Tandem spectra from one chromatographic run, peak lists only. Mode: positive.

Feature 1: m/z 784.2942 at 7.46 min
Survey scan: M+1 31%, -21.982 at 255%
# intense [>50%]
784.287
# faint [<15%]
70.067, 168.067, 204.096, 291.130, 292.117, 309.145, 366.158, 493.194, 564.086

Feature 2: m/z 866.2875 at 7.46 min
# intense [>50%]
575.182, 784.295
# moderate [15-50%]
42.974, 170.218, 170.829, 268.135, 309.140, 318.113, 320.840, 334.159

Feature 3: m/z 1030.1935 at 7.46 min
# intense [>50%]
226.130, 432.233, 866.409, 866.769, 888.442, 988.487, 1012.214
# moderate [15-50%]
262.274, 303.753, 306.094

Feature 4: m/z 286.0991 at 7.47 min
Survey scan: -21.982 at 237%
# intense [>50%]
70.067, 84.048, 86.096, 148.055, 209.009
# moderate [15-50%]
71.070, 73.999, 95.050, 120.049, 154.120

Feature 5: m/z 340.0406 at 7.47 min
# intense [>50%]
131.049, 262.955
# moderate [15-50%]
84.048, 86.102, 113.041, 130.055, 136.041, 178.945, 182.070, 280.963

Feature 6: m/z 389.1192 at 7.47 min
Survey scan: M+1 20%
# intense [>50%]
152.059
# moderate [15-50%]
122.075
# faint [<15%]
80.053, 129.103, 170.073, 250.032, 268.057, 389.122

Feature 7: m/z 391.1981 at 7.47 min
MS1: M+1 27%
# intense [>50%]
149.026
# moderate [15-50%]
57.075, 71.089, 129.110, 130.087, 147.128, 152.061, 154.055, 262.149, 373.184

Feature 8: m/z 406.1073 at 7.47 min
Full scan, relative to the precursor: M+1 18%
# intense [>50%]
70.065, 112.058, 123.058, 181.068, 241.065, 268.262, 331.076
# moderate [15-50%]
48.006, 83.100, 105.114

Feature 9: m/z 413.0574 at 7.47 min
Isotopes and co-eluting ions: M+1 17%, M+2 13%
# intense [>50%]
97.030
# moderate [15-50%]
123.058
# faint [<15%]
101.122, 110.068, 119.003, 136.066, 142.028, 156.066, 217.105, 235.113

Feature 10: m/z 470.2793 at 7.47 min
# intense [>50%]
84.083, 386.117
# moderate [15-50%]
112.052, 130.053, 179.050, 208.071, 238.081, 256.093, 434.141
# faint [<15%]
97.030

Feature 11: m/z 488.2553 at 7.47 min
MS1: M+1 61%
# intense [>50%]
373.230, 470.287
# moderate [15-50%]
84.081, 138.057, 142.040, 144.896, 147.116, 213.098, 347.034, 471.232

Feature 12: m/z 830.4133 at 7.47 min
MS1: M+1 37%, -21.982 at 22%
# intense [>50%]
830.414
# moderate [15-50%]
683.352
# faint [<15%]
136.084, 369.136, 384.172, 387.690, 388.393, 405.924, 455.226, 602.301

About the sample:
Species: Homo sapiens
MS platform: ABI Sciex 6600 TripleTOF
Preparation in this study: Cells extracted with acetonitrile:methanol:water 2:2:1 with labeled internal standards, homogenized, sonicated, dried, reconstituted in 50% acetonitrile; HILIC (BEH Amide) UPLC with TripleTOF 6600 IDA, positive mode.
Run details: genotype: YEATS6 knockdown; material: breast cancer cells; strain: MCF-7; chromatography: Reversed phase; ACQUITY UPLC BEH Amide (100 x 2.1mm,1.7um); sample source: MCF-7 cell
Dataset: Untargeted metabolomic profile in control and YEATS4 knockdown MCF-7 cells
